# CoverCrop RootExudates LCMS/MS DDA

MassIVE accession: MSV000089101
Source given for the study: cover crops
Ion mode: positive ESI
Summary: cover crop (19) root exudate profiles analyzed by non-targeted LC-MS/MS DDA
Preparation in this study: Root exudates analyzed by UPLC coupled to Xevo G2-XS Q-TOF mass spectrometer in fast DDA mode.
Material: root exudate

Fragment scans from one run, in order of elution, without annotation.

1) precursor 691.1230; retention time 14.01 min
very strong (50-100%): 550.4915 592.3885 620.5862 655.6628 682.4287
strong (15-50%): 182.1064 227.2013 269.1757 299.0782 361.2111 373.3062 467.3171 476.3018 505.3147 515.4673 526.3566 562.3486 576.2435 601.5039 612.3931 637.6189 688.0955

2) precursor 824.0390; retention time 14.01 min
very strong (50-100%): 824.0469
strong (15-50%): 175.1332 441.3071
medium (4-15%): 157.1172 185.9789 291.2203 295.1362 451.3302 523.3684 530.2662 549.4297 551.4966 589.5503 608.9581 698.4861 698.5082 709.6987 762.5350 779.6489 780.6638 781.5237

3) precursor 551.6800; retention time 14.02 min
very strong (50-100%): 194.1380 239.2420 242.0971 248.1603 270.2571 313.1906 352.3307 495.2645 551.6786

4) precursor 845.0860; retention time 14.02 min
very strong (50-100%): 845.0889
medium (4-15%): 531.3732 648.4496 766.5847 801.4719
weak (0-4%): 201.1580 579.3127 611.2680 697.6362 757.2238 782.5879

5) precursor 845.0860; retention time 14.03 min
very strong (50-100%): 845.0854
weak (0-4%): 175.1304 177.1189 386.2401 544.3409 560.4037 573.6137 597.9307 688.4651 728.6943 763.6050 799.5646 809.6892 843.2871

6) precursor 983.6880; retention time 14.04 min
very strong (50-100%): 983.6879
strong (15-50%): 356.9679 397.2254 609.7371 626.4974 678.7608 921.8707 975.1564

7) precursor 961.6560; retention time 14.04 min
very strong (50-100%): 961.6613
strong (15-50%): 357.2152 881.0461
medium (4-15%): 87.0461 155.0790 279.1243 463.6931 677.4407

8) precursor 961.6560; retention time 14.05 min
very strong (50-100%): 961.6481
strong (15-50%): 427.3015 694.8831
medium (4-15%): 175.1322 695.4729 721.5856 753.0145 775.5761 847.5724 857.5013 944.6508

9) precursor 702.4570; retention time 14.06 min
very strong (50-100%): 702.4642
medium (4-15%): 177.0878 185.1210 221.1346 353.2236 453.2585 562.4960 659.3403
weak (0-4%): 327.1970 392.2580 603.4709

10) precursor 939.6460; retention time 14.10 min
very strong (50-100%): 939.6530
medium (4-15%): 59.0475 386.7939 416.2578 457.2034 539.3867 668.4490 743.5934 844.5256
weak (0-4%): 540.4752 809.7736 878.9500

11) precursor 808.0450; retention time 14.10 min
very strong (50-100%): 808.0415
medium (4-15%): 117.0897 194.1567 253.2812 255.1133 447.2803 468.3494 512.2159 551.3668 552.3824 556.3315 711.6035 764.4656

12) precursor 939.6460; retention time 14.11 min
very strong (50-100%): 939.6460
medium (4-15%): 397.3124 514.3465 705.0923 732.9241
weak (0-4%): 76.9961 80.9510 169.1922 284.2102 363.0954 461.3622 515.6602

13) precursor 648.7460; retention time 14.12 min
very strong (50-100%): 648.7403
strong (15-50%): 157.0824 173.1207 175.1266 231.1520 242.1440 277.1743 325.3173 355.3788 410.2638 415.3431 419.9523 422.3232 425.3149 533.7404 609.4543 621.6548 626.2977 632.5731

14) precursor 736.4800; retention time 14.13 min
very strong (50-100%): 736.4772
strong (15-50%): 313.2724 370.2584 493.8044 717.1545
medium (4-15%): 155.1078 156.9820 239.1405 311.3265 369.3828 415.1194 437.2430 653.3911

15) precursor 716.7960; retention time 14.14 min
very strong (50-100%): 115.0796 216.1788 387.2303 427.3109 698.6494
strong (15-50%): 117.0897 177.1054 177.1169 294.1934 305.2089 416.3305 498.2633 531.2959 568.8527 677.3671

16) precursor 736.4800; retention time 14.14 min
very strong (50-100%): 736.4909
medium (4-15%): 85.0995 87.0654 100.0854 117.0887 129.0892 159.1405 193.1593 342.2914 357.7774 467.3655 505.3395 523.3500 553.9863 612.4835 632.9462 718.6386

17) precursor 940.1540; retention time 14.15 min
very strong (50-100%): 940.1622
medium (4-15%): 247.1662 482.3349 596.5477 621.3245 621.5010 687.4456 716.5151 754.2349 792.2276 793.8776 855.7306 859.9496 871.5644

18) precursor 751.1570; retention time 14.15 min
very strong (50-100%): 577.5303 711.5446 734.0620
strong (15-50%): 227.2019 367.2645 415.9295 449.2341 563.9032 574.4340 593.3918 642.1053 642.1537 667.4225 683.5903 698.5557 705.5698 710.9258

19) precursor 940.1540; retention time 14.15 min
very strong (50-100%): 940.1407
medium (4-15%): 407.3030 603.4183 702.1477 759.4763 856.2156 876.9500
weak (0-4%): 314.1734 640.5002 669.4042 762.5931 851.4170 855.4428 857.8197 857.9311

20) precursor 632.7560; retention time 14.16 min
very strong (50-100%): 205.1410 233.8077 343.0717 402.2548 409.2823 417.2618 591.4521 625.7311
strong (15-50%): 81.0332 136.0020 175.0228 273.1754 328.8048 330.7070 335.2097 405.2452 415.2444 451.1837 451.1999 485.3148 489.3276 506.3365 545.3695 545.8865 558.4724 582.8829 583.3787

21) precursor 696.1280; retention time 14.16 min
very strong (50-100%): 367.2763 573.9257 696.1193
strong (15-50%): 71.0844 93.0650 116.0798 156.1824 193.1584 233.1782 256.1962 273.1733 282.2362 330.9576 337.1972 387.2303 467.7826 469.3090 493.3412 568.3644 570.3909 573.7720 609.3839 620.4361 622.3979 647.4435 648.4984 660.4775 661.4702 684.4118

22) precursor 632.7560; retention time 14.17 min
very strong (50-100%): 561.3696 561.8906
strong (15-50%): 195.1360 273.1108 311.3151 315.2867 338.3131 388.7508 404.9258 405.2369 431.7769 441.2845 562.8581 615.5040 616.2379 622.6516

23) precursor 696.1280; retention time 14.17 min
very strong (50-100%): 366.2524 426.2724
strong (15-50%): 117.0141 117.0990 123.1154 129.0489 175.1308 197.2211 211.1529 244.1624 273.1916 313.3061 370.3817 396.7411 405.8961 435.2510 439.2776 445.2766 480.1535 576.4988 590.3741 655.5036 660.6045 661.5195 662.7418

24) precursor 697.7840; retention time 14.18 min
very strong (50-100%): 81.0673 157.1254 275.2372 303.1952 337.1953 363.3111 367.3614 433.3795 544.2967 612.4535 692.3861

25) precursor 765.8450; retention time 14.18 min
very strong (50-100%): 765.8428
strong (15-50%): 111.0406 483.3735 645.4923 654.6867 728.6337
medium (4-15%): 271.1269 507.3497 510.3882 583.5858

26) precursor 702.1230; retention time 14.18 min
very strong (50-100%): 702.1225
strong (15-50%): 157.1268 239.2128 319.3102
medium (4-15%): 124.1212 245.1513 264.1772 285.1401 312.2326 334.2112 473.3410 476.5221 622.4317 661.4654 672.4894

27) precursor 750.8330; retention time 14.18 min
very strong (50-100%): 750.8286
strong (15-50%): 227.2039
medium (4-15%): 74.0935 191.1757 289.2198 302.2061 365.7493 399.3159 433.3490 463.3464 490.0611 637.4461 669.6689

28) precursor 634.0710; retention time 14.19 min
very strong (50-100%): 634.0775
strong (15-50%): 179.1901 248.1671 372.9648 607.3797
medium (4-15%): 109.1012 252.2691 301.1285 302.2935 408.3000 431.0956 438.2447 476.3013 512.3436 552.4031 589.7095

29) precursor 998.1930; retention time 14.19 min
very strong (50-100%): 998.1790
weak (0-4%): 189.0442 369.3666 429.0801 563.3882 633.2628 694.1196 821.5615 927.7178

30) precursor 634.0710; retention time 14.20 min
very strong (50-100%): 634.0715
strong (15-50%): 219.0898 231.1344 240.1510 317.1372 334.1970 382.0955 563.8661 572.1236 597.5100 617.4335

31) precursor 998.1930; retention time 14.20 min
very strong (50-100%): 998.1817
medium (4-15%): 693.1516 914.1771
weak (0-4%): 274.1714 310.7030 371.0920 371.1232 381.9560 471.3488 497.9109 732.4938 765.5028 855.1935 856.2090 916.9249

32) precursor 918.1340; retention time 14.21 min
very strong (50-100%): 918.1243
medium (4-15%): 173.1131 394.2419 518.2855 635.3740 657.9885 691.7074 711.9661
weak (0-4%): 837.0021 851.6661 896.9142

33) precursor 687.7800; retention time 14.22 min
very strong (50-100%): 687.7766
strong (15-50%): 561.3610 661.3995
medium (4-15%): 121.1031 198.1167 210.1127 219.1694 222.0820 223.0639 239.1500 302.0734 309.2201 327.1946 337.1250 342.0214 357.0649 359.0794 361.2070 372.0932 429.0978 432.0916 433.0987 441.0631 480.1526 513.1832 596.6854 600.8038 660.3809 670.6625

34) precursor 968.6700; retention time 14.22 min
very strong (50-100%): 968.6833
strong (15-50%): 466.5121 848.6246 920.6868
medium (4-15%): 668.9614 682.7441 726.1089 745.8481

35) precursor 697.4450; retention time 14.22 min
very strong (50-100%): 223.1366 449.2602 621.3983
strong (15-50%): 84.0868 121.9721 205.1403 289.1908 393.3538 466.7913 579.5693 604.7303 617.4381 618.5663 619.4521 669.4976

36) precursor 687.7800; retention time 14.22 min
very strong (50-100%): 223.0925 432.0872
strong (15-50%): 115.0798 133.0876 147.0679 175.1248 180.1050 186.1317 207.0360 221.0864 223.0830 283.0648 285.0410 285.1325 293.2032 294.2525 298.1027 337.2967 342.0350 344.0118 345.0107 345.0247 356.1369 357.0629 358.0799 373.0802 419.2509 430.0891 431.1096 433.0876 434.0918 515.2787 543.3591 646.6463 649.5329 675.4327

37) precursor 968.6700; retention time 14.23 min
very strong (50-100%): 968.6570
medium (4-15%): 263.2727 543.3003 600.1376 628.4736 663.1384 691.4802 721.7968 902.5822
weak (0-4%): 742.8859

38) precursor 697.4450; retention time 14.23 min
very strong (50-100%): 264.2734 666.5874
strong (15-50%): 117.0864 174.1208 186.1205 322.0686 499.0000 506.8481 563.3811 639.4295 679.6072 680.6398 680.6647 684.6106

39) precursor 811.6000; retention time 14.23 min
very strong (50-100%): 811.5903
medium (4-15%): 321.2432 338.2330 397.3747 418.9052 439.2624 555.4037 561.2930 563.5167 612.5291 622.4262 625.4652 771.4613

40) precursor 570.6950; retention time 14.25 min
very strong (50-100%): 59.0618 133.0871 151.0762 178.1212 202.0870 360.2721
strong (15-50%): 133.0810 330.3351 371.2091 412.5029 530.9495 534.4354 553.5001
